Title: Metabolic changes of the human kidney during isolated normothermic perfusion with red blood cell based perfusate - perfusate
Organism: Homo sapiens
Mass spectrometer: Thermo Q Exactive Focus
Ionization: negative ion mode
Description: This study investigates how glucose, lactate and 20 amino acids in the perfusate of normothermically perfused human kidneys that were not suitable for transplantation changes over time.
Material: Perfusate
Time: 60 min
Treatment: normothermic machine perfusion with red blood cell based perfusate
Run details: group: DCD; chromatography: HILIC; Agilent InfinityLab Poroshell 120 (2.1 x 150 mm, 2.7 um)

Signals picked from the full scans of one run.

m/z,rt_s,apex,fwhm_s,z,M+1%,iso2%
266.909,1126,3.0e4,64,-,-,-
464.036,1126,1.7e5,360,-,-,-
158.951,1126,3.8e4,4,-,-,-
256.939,1126,3.1e4,15,-,-,-
324.937,1127,6.8e4,77,-,-,-
125.900,1127,4.1e4,10,-,-,-
167.983,1127,2.2e5,375,-,-,-
332.084,1127,1.4e5,437,-,-,-
372.971,1127,3.4e4,41,-,-,-
119.070,1128,5.2e4,4,-,-,-
144.111,1128,3.0e4,198,-,-,-
138.020,1128,7.9e4,586,-,-,-
158.951,1128,3.3e4,4,-,-,-
118.999,1129,5.4e4,10,-,-,-
298.895,1129,4.4e4,42,-,-,-
114.936,1129,3.9e4,99,-,-,-
306.926,1129,3.7e4,29,-,-,-
253.933,1129,9.2e4,56,-,-,-
76.970,1129,8.6e4,1,-,-,-
254.931,1129,7.6e4,46,-,-,-
158.952,1130,3.8e4,3,-,-,-
122.025,1130,3.3e4,14,-,-,-
157.006,1131,1.1e5,454,-,-,-
167.987,1131,4.9e4,127,-,-,-
294.890,1132,1.5e5,54,-,-,-
467.047,1132,3.0e4,44,-,-,-
119.070,1133,4.5e4,2,-,-,-
314.897,1133,3.6e4,45,-,-,-
76.970,1133,8.2e4,4,-,-,-
356.907,1133,4.9e4,38,-,-,-
293.997,1133,3.0e4,35,-,-,-
372.867,1133,4.8e4,44,-,-,-
288.949,1133,3.4e4,45,-,-,-
254.939,1134,4.6e4,59,-,-,-
428.911,1134,3.9e4,47,-,-,-
235.923,1134,1.1e5,51,-,-,-
331.910,1134,9.3e4,46,-,-,-
265.148,1134,8.1e4,88,-,-,-
148.973,1134,4.1e4,208,-,-,-
344.998,1134,3.9e4,41,-,-,-
110.976,1134,3.4e4,48,-,-,-
288.082,1136,7.0e4,4,-,-,-
168.980,1136,1.5e5,316,-,-,-
76.970,1136,9.5e4,2,-,-,-
76.970,1138,8.9e4,4,-,-,-
122.025,1138,3.1e4,60,-,-,-
174.894,1138,5.4e4,3,-,-,-
125.900,1139,4.0e4,12,-,-,-
196.895,1139,8.8e4,200,-,-,-
174.899,1139,4.8e4,19,-,-,-
350.861,1139,4.3e4,69,-,-,-
79.956,1139,2.9e4,9,-,-,-
156.005,1140,1.9e5,544,-,-,-
96.960,1140,9.4e4,57,-,-,-
139.007,1141,3.9e4,52,-,-,-
96.977,1141,1.3e5,32,-,-,-
119.001,1142,5.1e4,3,-,-,-
174.895,1142,5.0e4,3,-,-,-
76.970,1142,9.9e4,3,-,-,-
96.977,1143,1.2e5,2,-,-,-
79.956,1143,3.0e4,3,-,-,-
270.926,1143,3.0e4,32,-,-,-
388.893,1145,4.5e4,50,-,-,-
174.899,1145,4.3e4,5,-,-,-
125.900,1145,3.9e4,4,-,-,-
309.174,1145,3.1e4,54,-,-,-
76.970,1146,9.8e4,3,-,-,-
188.059,1147,3.5e4,110,-,-,-
190.035,1147,3.5e4,63,-,-,-
250.145,1147,5.5e4,617,-,-,-
119.070,1147,4.2e4,3,-,-,-
175.020,1147,3.8e4,6,-,-,-
96.977,1148,1.2e5,6,-,-,-
119.001,1148,4.8e4,8,-,-,-
125.900,1148,3.6e4,5,-,-,-
273.883,1150,1.5e5,89,-,-,-
216.854,1150,1.4e5,61,-,-,-
213.964,1150,5.2e4,67,-,-,-
217.854,1150,3.7e4,41,-,-,-
76.970,1151,9.7e4,4,-,-,-
125.900,1151,4.2e4,7,-,-,-
76.970,1152,1.0e5,6,-,-,-
163.025,1153,3.6e4,61,-,-,-
112.955,1155,4.5e4,75,-,-,-
290.078,1155,3.8e4,43,-,-,-
197.903,1156,4.5e4,68,-,-,-
147.946,1156,4.4e4,148,-,-,-
78.959,1156,4.1e4,9,-,-,-
286.917,1156,3.6e4,55,-,-,-
270.889,1157,4.3e4,60,-,-,-
76.970,1159,9.9e4,2,-,-,-
125.900,1159,4.4e4,7,-,-,-
424.077,1159,4.1e4,87,-,-,-
78.959,1159,3.5e4,7,-,-,-
289.076,1160,2.4e5,55,-,-,-
236.929,1160,1.0e5,43,-,-,-
168.050,1160,1.4e5,268,-,-,-
184.994,1160,1.1e5,324,-,-,-
349.098,1160,8.1e4,143,-,-,-
316.045,1160,7.9e4,60,-,-,-
96.977,1161,1.3e5,13,-,-,-
285.919,1161,6.6e4,66,-,-,-
132.030,1161,3.1e4,68,-,-,-
76.970,1161,1.1e5,4,-,-,-
332.917,1161,2.9e4,36,-,-,-
158.952,1162,9.1e4,47,-,-,-
290.107,1162,3.9e4,49,-,-,-
79.956,1162,3.0e4,8,-,-,-
270.062,1163,4.7e4,56,-,-,-
76.970,1164,1.0e5,5,-,-,-
125.900,1164,4.7e4,5,-,-,-
119.000,1166,4.7e4,16,-,-,-
79.956,1166,2.9e4,3,-,-,-
125.900,1167,3.9e4,6,-,-,-
174.899,1169,5.0e4,57,-,-,-
159.077,1169,3.0e4,51,-,-,-
167.057,1170,1.7e5,304,-,-,-
76.970,1170,9.7e4,2,-,-,-
119.070,1170,4.3e4,2,-,-,-
288.082,1173,1.2e5,5,-,-,-
125.900,1174,4.3e4,5,-,-,-
272.063,1174,1.1e5,94,-,-,-
125.900,1175,4.3e4,3,-,-,-
96.977,1175,1.4e5,10,-,-,-
436.059,1176,1.0e5,154,-,-,-
79.956,1176,3.2e4,7,-,-,-
288.082,1177,1.1e5,95,-,-,-
244.961,1178,8.1e4,187,-,-,-
232.979,1179,1.5e5,138,-,-,-
125.900,1179,4.0e4,6,-,-,-
76.970,1180,1.1e5,12,-,-,-
119.069,1180,4.5e4,15,-,-,-
229.119,1180,7.1e4,106,-,-,-
76.970,1183,1.1e5,2,-,-,-
125.900,1183,3.6e4,7,-,-,-
187.072,1184,3.8e4,75,-,-,-
76.970,1185,1.1e5,3,-,-,-
119.000,1185,4.3e4,35,-,-,-
348.934,1187,4.7e4,84,-,-,-
125.900,1187,3.7e4,4,-,-,-
76.970,1187,1.2e5,2,-,-,-
615.175,1187,7.4e4,116,-,-,-
96.977,1188,1.4e5,2,-,-,-
157.976,1188,4.7e4,217,-,-,-
316.964,1188,3.1e4,16,-,-,-
76.970,1191,1.2e5,5,-,-,-
76.970,1193,1.1e5,3,-,-,-
186.077,1194,9.6e4,140,-,-,-
96.977,1194,1.3e5,7,-,-,-
96.977,1196,1.5e5,2,-,-,-
76.970,1196,1.2e5,2,-,-,-
125.900,1197,3.9e4,9,-,-,-
368.082,1199,1.2e5,140,-,-,-
249.987,1199,3.5e4,73,-,-,-
125.900,1199,3.4e4,4,-,-,-
119.069,1199,3.6e4,3,-,-,-
96.977,1200,1.3e5,4,-,-,-
76.970,1200,1.3e5,3,-,-,-
220.971,1201,7.1e4,102,-,-,-
119.070,1201,3.8e4,4,-,-,-
125.900,1201,3.5e4,6,-,-,-
248.989,1202,3.8e4,77,-,-,-
96.977,1203,1.4e5,3,-,-,-
292.115,1205,4.3e4,59,-,-,-
96.977,1206,1.4e5,2,-,-,-
125.900,1209,3.5e4,7,-,-,-
214.022,1209,4.2e4,88,-,-,-
76.970,1210,1.4e5,5,-,-,-
96.977,1211,1.5e5,6,-,-,-
119.069,1212,3.5e4,6,-,-,-
125.900,1212,3.4e4,5,-,-,-
96.977,1213,1.5e5,2,-,-,-
313.931,1214,5.8e4,107,-,-,-
119.001,1214,3.4e4,4,-,-,-
96.977,1215,1.6e5,3,-,-,-
555.154,1216,2.3e5,146,-,-,-
173.957,1217,1.1e5,185,-,-,-
119.069,1218,3.6e4,10,-,-,-
96.977,1218,1.3e5,2,-,-,-
154.947,1218,1.2e5,177,-,-,-
125.900,1218,3.2e4,7,-,-,-
76.970,1219,1.5e5,12,-,-,-
364.056,1219,8.4e4,216,-,-,-
151.026,1222,1.3e5,208,-,-,-
557.150,1222,4.0e4,123,-,-,-
125.900,1222,3.6e4,4,-,-,-
96.977,1223,1.5e5,6,-,-,-
125.900,1224,2.9e4,3,-,-,-
119.000,1226,3.4e4,23,-,-,-
304.079,1228,5.4e4,91,-,-,-
96.977,1228,1.5e5,2,-,-,-
144.975,1228,7.4e4,238,-,-,-
153.992,1228,4.0e4,184,-,-,-
125.900,1229,3.1e4,6,-,-,-
95.980,1229,2.5e5,280,-,-,-
76.970,1230,1.4e5,2,-,-,-
237.950,1230,1.2e5,94,-,-,-
236.953,1231,1.1e5,102,-,-,-
76.970,1232,1.3e5,3,-,-,-
79.956,1233,3.0e4,3,-,-,-
210.932,1235,1.2e5,132,-,-,-
556.156,1235,6.5e4,139,-,-,-
96.977,1236,1.5e5,13,-,-,-
96.985,1236,4.3e4,242,-,-,-
208.935,1237,2.7e5,141,-,-,-
140.986,1237,4.8e4,7,-,-,-
232.925,1237,3.7e4,120,-,-,-
119.070,1237,3.4e4,17,-,-,-
76.970,1238,1.5e5,6,-,-,-
125.900,1239,3.3e4,8,-,-,-
119.070,1241,3.1e4,4,-,-,-
577.136,1244,3.5e4,142,-,-,-
96.977,1245,1.4e5,4,-,-,-
140.986,1245,5.2e4,8,-,-,-
76.970,1248,1.5e5,12,-,-,-
96.977,1249,1.5e5,4,-,-,-
125.900,1250,3.1e4,8,-,-,-
140.986,1251,4.5e4,26,-,-,-
96.977,1252,1.4e5,3,-,-,-
76.970,1253,1.4e5,2,-,-,-
119.070,1254,3.1e4,10,-,-,-
209.934,1255,3.2e4,116,-,-,-
76.970,1259,1.5e5,11,-,-,-
370.061,1260,1.5e5,210,-,-,-
119.000,1261,3.0e4,21,-,-,-
96.977,1262,1.6e5,12,-,-,-
125.900,1264,3.1e4,12,-,-,-
237.871,1267,3.7e4,141,-,-,-
96.977,1268,1.5e5,5,-,-,-
308.060,1268,1.1e5,198,-,-,-
143.916,1269,8.7e4,222,-,-,-
234.872,1272,3.0e4,134,-,-,-
160.061,1274,3.0e4,227,-,-,-
76.970,1275,1.5e5,23,-,-,-
125.900,1275,3.1e4,8,-,-,-
240.871,1277,4.4e4,179,-,-,-
140.986,1278,4.6e4,25,-,-,-
96.977,1279,1.5e5,13,-,-,-
96.977,1283,1.4e5,2,-,-,-
125.900,1283,2.9e4,8,-,-,-
238.870,1285,3.3e4,169,-,-,-
162.893,1288,3.7e4,257,-,-,-
188.966,1288,3.7e4,174,-,-,-
76.970,1288,1.4e5,13,-,-,-
96.977,1289,1.5e5,6,-,-,-
96.977,1291,1.4e5,2,-,-,-
96.977,1294,1.3e5,2,-,-,-
96.977,1297,1.3e5,4,-,-,-
96.977,1300,1.4e5,6,-,-,-
468.030,1301,5.8e4,156,-,-,-
140.986,1303,4.5e4,16,-,-,-
76.970,1304,1.4e5,80,-,-,-
336.898,1307,6.0e4,170,-,-,-
96.977,1309,1.4e5,5,-,-,-
174.956,1314,5.6e4,8,-,-,-
125.900,1315,2.9e4,7,-,-,-
196.853,1316,4.1e4,97,-,-,-
96.977,1317,1.4e5,13,-,-,-
167.837,1321,7.2e4,104,-,-,-
174.956,1321,3.7e4,14,-,-,-
257.939,1322,3.7e4,149,-,-,-
98.967,1323,7.1e4,184,-,-,-
275.935,1324,3.7e4,110,-,-,-
96.977,1324,1.2e5,2,-,-,-
96.977,1328,1.3e5,3,-,-,-
96.977,1334,1.3e5,7,-,-,-
163.008,1334,3.3e4,145,-,-,-
316.890,1336,5.3e4,145,-,-,-
150.075,1336,3.5e4,114,-,-,-
169.834,1337,8.1e4,103,-,-,-
324.052,1337,6.5e4,145,-,-,-
140.986,1337,4.5e4,29,-,-,-
159.075,1339,6.1e4,128,-,-,-
171.831,1339,4.5e4,103,-,-,-
136.863,1340,3.4e4,103,-,-,-
96.977,1341,1.2e5,14,-,-,-
215.138,1342,3.6e4,158,-,-,-
114.934,1343,9.9e4,249,-,-,-
213.186,1344,2.9e4,195,-,-,-
140.986,1345,4.3e4,11,-,-,-
131.061,1346,4.0e4,110,-,-,-
325.184,1349,7.3e4,145,-,-,-
194.093,1349,4.7e4,109,-,-,-
392.042,1349,2.9e4,122,-,-,-
183.097,1350,6.7e4,99,-,-,-
129.092,1350,6.5e4,250,-,-,-
111.020,1351,1.0e5,189,-,-,-
176.984,1353,8.7e4,244,-,-,-
214.047,1353,4.5e4,155,-,-,-
293.176,1353,3.8e4,143,-,-,-
96.977,1356,1.2e5,15,-,-,-
140.986,1356,4.4e4,8,-,-,-
214.071,1357,2.1e5,225,-,-,-
152.035,1358,5.7e4,221,-,-,-
119.061,1358,6.6e4,133,-,-,-
248.080,1360,4.1e4,36,-,-,-
257.240,1360,3.9e4,118,-,-,-
123.989,1360,7.3e4,210,-,-,-
253.217,1361,1.1e5,110,-,-,-
297.153,1361,3.3e4,77,-,-,-
205.160,1362,1.8e5,178,-,-,-
164.091,1362,4.3e4,119,-,-,-
137.072,1362,4.7e4,126,-,-,-
178.963,1362,3.7e4,139,-,-,-
101.061,1364,1.0e5,191,-,-,-
126.905,1364,3.8e4,140,-,-,-
140.986,1364,4.3e4,3,-,-,-
141.924,1365,3.4e4,70,-,-,-
394.868,1366,3.3e4,71,-,-,-
160.954,1366,7.1e4,127,-,-,-
135.895,1368,1.0e5,103,-,-,-
187.051,1368,4.3e4,179,-,-,-
147.056,1368,3.0e4,164,-,-,-
118.005,1369,3.7e4,163,-,-,-
132.868,1369,1.6e5,126,-,-,-
145.077,1369,1.1e5,145,1,12,-
96.986,1369,7.8e4,143,-,-,-
116.010,1369,5.2e4,120,-,-,-
96.977,1370,1.1e5,14,-,-,-
201.123,1371,6.4e4,145,-,-,-
194.856,1371,3.9e4,107,-,-,-
192.078,1371,3.7e4,104,-,-,-
161.072,1371,3.5e4,347,-,-,-
214.135,1371,2.6e5,189,-,-,-
172.088,1371,9.5e4,158,-,-,-
219.175,1371,8.9e4,185,-,-,-
311.168,1371,7.8e4,131,-,-,-
158.956,1371,7.5e4,139,-,-,-
339.200,1371,4.8e4,118,-,-,-
214.859,1371,3.5e4,68,-,-,-
371.055,1372,3.3e4,43,-,-,-
140.986,1372,4.1e4,9,-,-,-
118.927,1373,6.9e4,243,-,-,-
221.104,1373,1.7e5,110,-,-,-
248.973,1375,2.2e5,170,-,-,-
210.088,1375,1.4e5,95,-,-,-
84.009,1375,1.1e5,154,-,-,-
151.051,1375,1.6e5,145,1,9,-
83.033,1375,1.3e5,153,-,-,-
189.140,1375,8.5e4,110,-,-,-
217.854,1375,6.9e4,75,-,-,-
282.252,1375,3.2e4,88,-,-,-
333.131,1375,2.9e4,82,-,-,-
130.957,1375,2.9e4,94,-,-,-
135.093,1376,9.2e4,108,-,-,-
269.249,1376,6.0e4,110,1,25,-
175.124,1376,5.9e4,118,-,-,-
357.937,1376,4.6e4,56,-,-,-
86.000,1376,8.4e4,96,-,-,-
115.076,1376,7.5e4,251,-,-,-
161.913,1377,1.1e5,108,-,-,-
235.120,1377,4.7e4,110,-,-,-
258.921,1377,4.1e4,103,-,-,-
228.205,1377,3.1e4,118,-,-,-
281.249,1377,1.6e5,110,-,-,-
140.986,1377,4.2e4,5,-,-,-
137.892,1377,2.9e4,94,-,-,-
284.268,1377,2.5e5,110,-,-,-
322.055,1377,1.7e5,155,-,-,-
146.025,1377,5.5e4,151,-,-,-
160.935,1377,4.3e4,58,-,-,-
209.130,1377,4.0e4,81,-,-,-
339.927,1377,3.5e4,75,-,-,-
279.233,1378,2.9e4,75,-,-,-
241.217,1378,1.2e5,110,-,-,-
87.045,1378,8.6e4,192,-,-,-
198.954,1379,6.6e4,145,-,-,-
180.078,1379,4.4e4,110,-,-,-
101.981,1379,3.2e4,59,-,-,-
134.080,1379,3.1e4,118,-,-,-
206.942,1380,2.5e5,149,-,-,-
123.056,1380,2.2e5,128,-,-,-
81.046,1380,1.0e5,119,1,9,-
199.170,1380,7.5e4,293,-,-,-
319.152,1380,4.0e4,89,-,-,-
245.895,1380,3.5e4,70,-,-,-
227.202,1380,2.0e5,143,-,-,-
161.108,1380,8.9e4,130,1,13,-
270.088,1380,7.0e4,110,-,-,-
132.900,1380,6.0e4,89,-,-,-
150.112,1380,3.3e4,81,-,-,-
141.067,1380,3.1e4,93,-,-,-
349.074,1380,1.9e5,145,-,-,-
276.932,1380,1.3e5,110,-,-,-
134.973,1380,9.0e4,153,-,-,-
243.899,1380,8.2e4,94,-,-,-
404.014,1380,5.5e4,145,-,-,-
140.986,1380,4.3e4,1,-,-,-
298.913,1380,3.6e4,44,-,-,-
232.925,1382,6.3e4,2,-,-,-
